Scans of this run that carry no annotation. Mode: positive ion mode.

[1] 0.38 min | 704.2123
m/z (Th)   INTENSITY
145.0494   45
163.0599   147
272.0642   26
281.0695   28
325.1125   57
353.0900   61
362.0961   362
363.0988   25
365.1050   999
366.1089   69

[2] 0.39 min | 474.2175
m/z (Th)   INTENSITY
85.0291    20
86.0978    226
87.1013    22
127.0407   31
132.0748   32
132.1016   999
133.1053   84
134.0437   76
145.0495   169
163.0598   101
280.0868   32

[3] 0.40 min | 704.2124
m/z (Th)   INTENSITY
145.0502   46
163.0597   155
272.0648   36
281.0703   32
325.1135   69
343.1233   20
353.0906   63
362.0966   429
363.0985   37
365.1053   999
366.1086   82

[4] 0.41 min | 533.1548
m/z (Th)   INTENSITY
85.0281    22
127.0411   23
161.0272   29
170.0316   40
173.0280   31
182.0334   253
183.0347   21
191.0385   530
200.0427   291
209.0481   33
219.0215   27
237.0319   25
242.0505   31
251.0588   48
254.0523   29
261.0291   86
262.0315   37
263.0590   272
272.0652   440
273.0665   40
279.0374   96
281.0705   235
321.0499   147
332.0847   29
344.0855   127
345.0898   20
353.0907   530
354.0940   51
362.0959   999
363.0582   60
363.1010   58
364.0924   26
381.0714   59

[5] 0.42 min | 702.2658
m/z (Th)   INTENSITY
127.0389   35
145.0487   133
163.0597   406
164.0627   32
263.0592   35
272.0658   85
281.0685   51
325.1125   176
343.1224   41
344.0866   24
353.0918   165
362.0963   999
363.0985   52
365.1050   86

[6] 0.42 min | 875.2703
m/z (Th)   INTENSITY
353.0920   39
362.0966   999
363.0990   90
533.1554   128
533.6570   51

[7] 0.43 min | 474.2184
m/z (Th)   INTENSITY
85.0294    72
86.0988    208
89.0442    66
90.0561    62
98.0290    48
116.0378   61
116.0737   47
127.0376   80
128.0697   58
130.0491   57
131.9518   45
132.1028   999
133.0643   61
133.1065   67
134.0466   180
145.0483   74
145.0694   46
149.0576   44
163.0622   205
247.0507   90
359.1947   41

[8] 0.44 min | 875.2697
m/z (Th)   INTENSITY
353.0912   48
362.0961   999
363.0973   69
364.0958   20
533.1529   133
533.6563   53

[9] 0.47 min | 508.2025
m/z (Th)   INTENSITY
103.0543   44
107.0469   36
120.0805   999
121.0839   97
129.0512   21
131.0494   62
144.0677   28
145.0501   26
149.0592   66
163.0601   23
166.0857   647
167.0893   49
200.0431   29
261.0379   27
362.0992   29
365.1070   106

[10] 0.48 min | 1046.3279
m/z (Th)   INTENSITY
163.0608   37
325.1127   45
343.1230   42
353.0912   25
362.0968   999
363.1004   69
364.0952   21
365.1044   96
533.1538   428
533.6553   174
534.1576   69

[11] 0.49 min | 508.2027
m/z (Th)   INTENSITY
91.0391    21
103.0538   36
120.0805   999
121.0841   107
131.0482   37
145.0491   25
149.0581   60
166.0861   682
167.0888   47
365.1042   72

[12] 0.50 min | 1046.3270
m/z (Th)   INTENSITY
163.0594   47
325.1153   46
343.1264   25
362.0972   999
363.0984   95
365.1053   98
533.1547   449
533.6570   165
534.1595   74

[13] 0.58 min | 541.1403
m/z (Th)   INTENSITY
127.0365   96
145.0504   145
174.9654   53
182.0295   57
188.9891   71
193.9925   57
198.9705   52
203.9753   58
207.0327   73
216.9805   107
234.9838   88
235.0324   62
253.0453   63
275.0171   101
275.9986   115
277.0013   999
279.0009   115
280.0543   257
289.0027   158
295.0112   213
296.0636   60
313.0529   54
319.0118   88
330.0765   54
337.0192   298
349.0184   96
362.0949   92
379.0310   336
395.0462   89
397.0409   444
398.0584   106
399.0402   97
415.0511   73
439.0602   69
456.0619   52
457.0554   84

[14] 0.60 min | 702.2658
m/z (Th)   INTENSITY
85.0289    30
91.0396    22
127.0397   37
145.0492   145
163.0597   404
164.0657   35
200.0447   25
263.0590   34
272.0650   91
281.0704   76
321.0467   25
325.1117   178
343.1218   54
344.0845   40
353.0910   165
362.0961   999
363.0994   58
365.1051   82

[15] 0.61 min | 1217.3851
m/z (Th)   INTENSITY
163.0610   42
325.1148   80
343.1244   77
360.1495   21
362.0957   999
363.0955   112
364.0979   34
365.1064   141
366.1396   48
533.1549   913
533.6550   387
534.1558   150
535.1505   37
535.6547   32
536.1558   22
685.2387   25
704.2120   127
704.7220   48
876.3063   65
877.2860   25
877.3239   23

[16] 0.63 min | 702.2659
m/z (Th)   INTENSITY
97.0275    23
127.0392   42
145.0489   142
163.0601   360
191.0374   27
200.0420   20
272.0654   108
281.0695   64
325.1119   160
343.1216   33
344.0845   37
353.0898   186
354.0965   26
362.0964   999
363.0992   50
365.1044   99

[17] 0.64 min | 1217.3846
m/z (Th)   INTENSITY
145.0493   23
163.0641   32
325.1133   40
343.1234   94
353.0935   27
360.1526   36
362.0959   999
363.1000   117
365.1049   161
533.1532   745
533.6532   286
534.1575   86
534.6594   74
535.1591   44
704.2181   87
704.7162   52
876.2949   32
877.3236   22

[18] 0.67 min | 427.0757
m/z (Th)   INTENSITY
114.9715   51
138.0237   57
158.9947   216
159.9973   46
161.0133   150
167.0075   43
170.9954   100
176.9617   58
179.0229   55
182.0330   59
182.9999   46
185.0131   213
189.0056   229
190.0144   42
191.0343   100
194.9947   125
195.0209   65
197.0035   42
198.0350   68
201.0051   203
203.0209   111
208.0167   66
213.0088   56
219.0183   195
219.0974   47
227.0166   47
229.0359   54
231.0117   46
237.0275   190
245.0476   67
261.0289   680
279.0395   999
280.0432   96
281.0529   48
297.0534   83
321.0472   164

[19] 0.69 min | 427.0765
m/z (Th)   INTENSITY
116.9832   41
124.9923   58
134.9954   37
153.0023   39
158.9950   67
165.0374   50
170.9968   185
179.0217   60
182.0475   63
185.0128   93
189.0056   171
195.0275   78
201.0101   113
201.0454   40
203.0202   46
204.0216   56
212.0429   50
219.0170   193
220.0191   43
237.0227   38
240.0237   45
243.0166   45
253.0425   48
255.0361   56
261.0276   526
261.1349   53
262.0345   79
276.0928   54
276.9261   38
279.0383   999
280.0394   99
282.0382   43
297.0547   46
307.0366   88
321.0460   53
365.0958   67

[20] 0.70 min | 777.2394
m/z (Th)   INTENSITY
157.0814   65
174.9659   67
181.0744   62
264.0678   65
272.0637   106
277.0029   96
277.0349   58
281.0650   125
327.0754   68
328.0492   84
331.0119   77
337.0465   59
353.0880   311
354.0909   60
360.9771   63
362.0952   999
363.1129   77
364.0952   68
364.9965   81
365.1053   106
366.1095   61
379.0305   128
380.0374   65
381.0664   87
397.0466   357
398.0431   80
399.0458   76
433.0197   305
434.0222   57
435.0210   200
435.1266   895
436.1321   176
437.1218   72
442.0948   63
504.0931   62
528.5887   67

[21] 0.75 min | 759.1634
m/z (Th)   INTENSITY
170.0412   61
189.0065   52
261.0303   338
265.0630   53
279.0398   563
279.1234   57
280.0019   52
280.0432   85
303.0433   57
313.0587   108
321.0468   603
321.0947   50
321.1442   50
322.0516   123
323.0478   63
325.0458   52
339.0981   63
362.0975   107
363.1029   54
381.0691   78
388.0168   50
391.0501   56
393.0723   65
400.0840   56
401.0672   57
407.0105   65
417.0501   411
419.0505   119
435.0569   533
437.0569   85
441.0812   65
449.0551   57
483.1000   999
484.1032   173
555.0794   63
603.1442   357

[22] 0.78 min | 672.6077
m/z (Th)   INTENSITY
99.0446    41
182.0359   148
183.0342   43
191.0374   343
193.0414   62
200.0435   244
201.0514   54
233.0425   45
242.0543   61
250.0462   46
263.0615   140
272.0640   276
274.1414   51
279.0405   77
281.0700   263
311.0041   39
321.0470   171
324.1363   39
332.0934   41
344.0854   115
353.0929   381
359.0525   42
362.0972   999
363.1027   46
364.0921   83
365.1061   49
369.3844   41
376.0149   38
381.0831   38
381.1329   37
393.0608   67
426.0001   47
437.0058   45
483.0998   66
517.0814   38
622.0245   172

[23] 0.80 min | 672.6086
m/z (Th)   INTENSITY
97.0411    41
191.0356   273
200.0423   126
242.0593   40
261.0263   110
263.0614   164
272.0627   268
273.0677   58
279.0434   66
280.0494   35
281.0704   136
282.0703   41
284.0676   43
288.0760   42
294.0682   38
306.0096   40
321.0467   108
327.0079   44
330.0577   38
332.0829   33
344.0888   107
353.0867   154
354.0914   61
362.0958   999
363.0538   54
363.0952   68
364.0930   54
365.1016   43
381.0640   57
383.0820   41
393.0762   33
408.0176   38
408.0433   36
423.0738   36
426.6532   46
622.0405   96

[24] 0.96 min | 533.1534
m/z (Th)   INTENSITY
91.0389    44
97.0267    49
158.0225   45
165.0133   53
167.0308   44
170.0366   45
182.0338   153
187.9803   50
191.0405   497
200.0410   260
209.0501   84
245.0462   43
255.0310   42
261.0266   219
263.0587   301
272.0677   423
279.0424   214
281.0676   155
284.0652   49
286.0158   57
312.0341   48
318.9827   42
321.0482   73
325.0510   50
344.0860   200
345.9849   41
353.0895   385
362.0947   999
365.1097   93
377.9373   49
381.0703   43
381.7796   61
383.0651   62
408.0355   54
423.0846   42
450.8987   50

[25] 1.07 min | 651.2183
m/z (Th)   INTENSITY
129.0522   49
163.0131   43
269.0093   112
277.0106   53
337.1056   999
338.1012   154
344.9994   60
347.0051   41
355.9945   46
359.0033   42
365.1051   58
373.4348   50
399.0329   44
408.9711   52
459.2001   51
462.0238   59
470.0928   58
485.4272   42
622.0356   62

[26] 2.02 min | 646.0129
m/z (Th)   INTENSITY
132.9860   57
175.0368   57
251.0051   72
307.9372   67
333.8376   63
351.0333   66
365.1108   54
373.0177   67
388.8951   57
401.3848   60
438.7253   76
443.9043   54
481.2564   61
490.9618   69
491.1511   58
492.4062   55
493.2410   58
516.9340   70
521.8253   61
622.0281   57
640.6815   61
644.0085   999

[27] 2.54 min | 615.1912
m/z (Th)   INTENSITY
279.0893   50
295.1439   33
301.0717   222
317.9195   41
319.0569   28
326.0439   35
337.1039   999
337.1654   44
338.1068   335
338.1808   31
339.1624   28
382.0061   29
403.4054   42
413.1073   28
447.9495   26
450.8586   31
460.8104   26
493.0344   30
507.9349   25
553.1760   27
578.0712   27

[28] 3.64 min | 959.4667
m/z (Th)   INTENSITY
143.1174   80
183.1473   226
189.1255   40
211.1440   155
213.1061   29
286.1761   999
287.1822   83
288.1913   34
330.6638   25
337.1103   49
385.2435   43
604.2711   29
729.3503   35
734.7540   26
735.3464   28
746.3069   25
763.6143   28
775.1625   27
788.3691   24
796.0009   31
825.9052   35
831.3674   28
858.3961   73
858.6647   39
858.9157   70
859.4035   55
863.4171   51
875.3678   34
875.9905   27
935.4273   31

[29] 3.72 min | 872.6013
m/z (Th)   INTENSITY
84.0414    71
157.1337   376
181.0625   54
183.1196   69
183.1509   238
184.1559   74
185.1265   210
189.1254   75
202.1143   82
211.1444   240
212.1471   76
226.0844   63
240.1375   55
244.0950   99
254.1640   61
255.1959   45
286.1763   999
287.1783   153
313.1854   155
428.2085   110
468.7527   47
480.8959   41
508.8041   47
571.3110   59
576.3650   42
634.2507   43
687.3202   42
715.3923   48
742.6940   47
820.1383   43
840.4150   45

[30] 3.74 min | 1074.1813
m/z (Th)   INTENSITY
133.0667   94
159.1179   64
183.1496   362
189.1241   120
211.1433   341
212.1490   104
274.1778   72
286.1734   999
287.1809   213
337.0997   70
370.1391   66
386.2510   114
595.7878   67
623.4701   72
684.6198   65
686.4011   68
707.9026   66
775.3564   68
782.9991   67
812.4085   106
839.8655   77
845.7499   134
847.8329   64
875.0217   91
892.7800   65
903.8633   64
939.7689   68
939.8167   66
940.7993   66
978.8195   80
979.1203   82
979.4875   68
985.3635   78
987.4587   72
1037.6720  69
1040.2043  86

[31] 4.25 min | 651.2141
m/z (Th)   INTENSITY
190.9511   54
208.0620   70
230.0723   53
259.0873   69
274.0127   56
279.0448   55
288.0309   81
305.8256   56
320.9786   67
323.0325   66
334.9539   52
337.0643   56
337.1051   999
338.1090   130
338.9293   66
361.9424   65
373.9771   59
389.0372   62
407.0714   55
414.9326   54
425.0573   57
463.6856   84
464.9027   79
502.9963   111
511.4209   68
518.2993   84
526.7822   55
527.0397   60
534.7722   81
539.1577   54
542.1300   72
602.0226   119
622.9225   54
630.3247   60
644.3007   80

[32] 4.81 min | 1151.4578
m/z (Th)   INTENSITY
141.1030   233
169.0959   399
183.1493   514
211.1448   513
217.1321   284
226.1195   999
227.1167   247
233.1233   271
244.1658   378
245.1264   291
268.1659   448
318.1455   256
324.2235   330
340.1638   442
341.1613   274
344.1961   320
367.2383   276
410.2390   686
436.2642   297
437.2187   245
453.2430   387
465.2110   254
473.2456   481
550.3115   255
566.3297   231
578.3081   288
584.3027   558
584.8061   363
682.3601   420
683.3748   508
699.3387   231
776.4622   429
942.5015   394
1127.1470  229
1143.6121  302
1144.6281  229

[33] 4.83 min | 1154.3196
m/z (Th)   INTENSITY
136.0758   268
183.1484   412
198.1251   428
211.1415   700
217.1318   338
226.1174   999
244.1669   388
245.1288   668
261.1241   227
268.1633   470
318.1432   262
324.2252   288
340.1577   347
344.1950   453
367.2426   322
379.2090   235
410.2391   450
425.2473   246
436.2500   210
453.2460   450
471.7462   229
473.2367   471
480.3159   332
516.2761   227
566.3298   365
578.2924   283
578.3267   237
584.3143   352
584.8129   435
677.3988   350
776.4668   350
857.4570   207
889.5521   257
1030.5341  213
1127.1404  260
1144.6333  251

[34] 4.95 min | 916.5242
m/z (Th)   INTENSITY
101.0713   204
110.0716   139
115.0874   128
138.0579   87
183.1497   375
198.1226   223
211.1442   360
212.1450   111
217.1327   115
226.1177   999
227.1164   109
228.1294   86
261.1224   100
286.1515   87
294.1792   86
298.1746   100
309.1574   87
323.1722   204
327.1639   104
340.1684   116
354.1786   185
436.2514   180
440.2509   140
453.2427   144
470.2449   89
511.2800   91
512.2903   90
578.3052   130
598.3054   187
624.3734   157
697.3723   124
716.3556   102
729.3973   92
862.4771   102
873.5563   92
904.1075   84

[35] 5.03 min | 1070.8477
m/z (Th)   INTENSITY
183.1484   428
198.1242   181
211.1441   494
226.1179   999
226.1538   193
227.1205   138
323.1708   326
325.1878   122
327.1677   198
339.2020   138
354.1750   216
396.2253   129
408.2582   119
436.2563   405
437.2575   136
448.2316   141
453.2460   162
470.2434   241
507.2212   190
511.2830   212
572.3257   171
574.8322   132
583.8366   141
598.3020   203
624.3719   297
640.3795   423
640.8770   202
663.4168   154
697.3663   147
729.4028   120
753.4417   150
862.4758   211
893.4902   144
903.2497   139
946.5282   163
1059.6179  200

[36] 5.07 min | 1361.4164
m/z (Th)   INTENSITY
169.0970   236
183.1487   300
198.1252   191
211.1447   335
226.1161   999
228.1384   150
233.1352   169
245.1253   220
268.1635   236
293.1945   137
318.1452   156
323.1703   319
340.1631   193
342.1851   164
367.2348   261
381.2515   185
408.2627   179
410.2430   308
411.2373   224
436.2562   300
437.2558   177
440.2481   228
453.2383   551
470.2347   249
473.2405   188
480.3165   399
511.2881   138
524.3223   135
566.3322   176
572.3245   381
598.3067   200
624.3658   293
625.3756   136
1031.5402  172
1143.6416  253
1144.6552  214

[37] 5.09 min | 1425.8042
m/z (Th)   INTENSITY
183.1500   295
198.1212   144
211.1429   312
226.1179   999
309.1532   106
323.1749   279
327.1661   234
339.1966   149
342.1834   143
356.1910   117
388.1649   123
396.2215   95
408.2591   153
436.2535   606
437.2562   124
440.2513   152
470.2428   141
483.2924   96
484.7925   88
487.2732   105
511.2848   196
598.2960   257
624.3665   275
640.3773   163
697.3689   145
862.4792   111
893.4881   137
893.9846   126
1016.0817  123
1059.6315  134
1060.6069  89
1143.6429  100
1189.9128  139
1190.1610  99
1190.4198  121
1190.6509  102

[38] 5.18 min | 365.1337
m/z (Th)   INTENSITY
162.9946   52
167.0212   52
174.9930   56
182.0545   58
200.9729   59
201.0764   67
205.0733   56
217.0082   54
219.0923   204
237.1007   999
238.1021   99
241.0875   98
247.1387   52
249.9695   75
255.1144   115
259.9921   86
261.2010   52
293.1156   59
300.8885   63
313.0153   54
326.1339   73
345.1896   62
362.2743   54

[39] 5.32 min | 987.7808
m/z (Th)   INTENSITY
115.0867   155
169.1352   208
171.1142   143
183.1479   378
197.1271   194
198.1204   160
209.0945   147
211.1463   349
226.1188   999
230.1102   141
233.1341   155
257.1208   137
261.1212   277
268.1660   135
282.1833   163
309.1563   169
323.1712   188
325.1861   135
340.1644   163
354.1737   204
367.2342   184
368.1623   147
444.2322   188
453.2485   163
509.3052   145
511.2974   265
535.3135   235
552.3146   178
598.3043   280
606.3884   151
624.3712   420
640.3647   190
697.3780   139
727.9073   160
729.4097   159
905.4849   135

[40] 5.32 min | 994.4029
m/z (Th)   INTENSITY
101.0709   125
115.0891   111
136.0766   147
169.1357   217
183.1478   364
198.1217   281
199.1067   130
205.1171   111
211.1426   185
212.0993   105
217.1343   107
226.1177   999
226.1555   248
227.1182   126
282.1796   116
318.1424   119
323.1685   265
324.2269   129
340.1635   173
354.1761   114
367.2347   132
408.2590   133
422.2383   167
436.2564   268
437.2595   105
453.2371   109
473.2340   128
507.2186   195
511.2806   155
552.3089   121
566.3292   118
624.3761   153
648.4421   144
729.3966   111
873.5428   114
889.5393   139

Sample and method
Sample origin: Homo sapiens
Acquired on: maXis
Clinical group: healthy
Extract: methanol-water (4:1)
Material: breast milk
Method: positive ESI, C18 RP-UPLC, maXis Impact, 5 uL injection
Keywords: breast milk, GNPS, SEED CMI
Accession: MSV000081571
